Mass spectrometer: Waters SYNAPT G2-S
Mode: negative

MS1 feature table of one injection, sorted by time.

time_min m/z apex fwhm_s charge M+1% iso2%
14.23 323.1715 1.5e5 21 1 21 -
14.23 293.1786 1.3e5 23 - - -
14.23 507.2718 1.1e5 21 1 28 29
14.23 379.1569 1.1e5 42 1 27 -
14.23 396.1452 6.6e4 21 - - -
14.23 397.2255 6.5e4 19 - - -
14.23 512.9864 4.3e4 21 - - -
14.23 770.5095 4.3e4 12 1 76 -
14.23 619.2880 4.2e4 15 - - -
14.23 471.1130 4.1e4 13 - - -
14.23 331.1211 4.1e4 19 - - -
14.23 750.5385 4.0e4 12 - - -
14.23 772.5245 3.7e4 16 - - -
14.23 531.2722 3.5e4 12 - - -
14.23 216.8535 3.4e4 26 - - -
14.23 492.0192 3.4e4 15 - - -
14.23 368.9787 3.2e4 38 - - -
14.23 527.9700 3.0e4 14 - - -
14.23 486.9801 2.4e4 12 - - -
14.27 407.2352 4.8e5 8 - - -
14.27 180.9741 3.1e5 23 - - -
14.27 561.1030 2.7e5 17 1 30 -
14.27 451.2007 1.6e5 15 - - -
14.27 301.1563 1.1e5 35 - - -
14.27 437.2211 9.6e4 17 - - -
14.27 217.0899 6.3e4 29 - - -
14.27 279.1192 5.3e4 23 - - -
14.27 230.9541 4.5e4 19 - - -
14.27 661.0240 4.4e4 13 - - -
14.27 702.2764 4.2e4 11 - - -
14.27 307.1559 4.1e4 13 - - -
14.27 639.0429 4.0e4 19 - - -
14.27 237.1146 3.8e4 19 - - -
14.27 468.9828 3.7e4 25 - - -
14.27 569.1005 3.6e4 14 - - -
14.27 590.9414 3.6e4 12 - - -
14.27 221.0847 3.5e4 21 - - -
14.27 380.0611 3.4e4 36 - - -
14.27 504.9852 3.2e4 8 - - -
14.27 285.9419 3.2e4 32 - - -
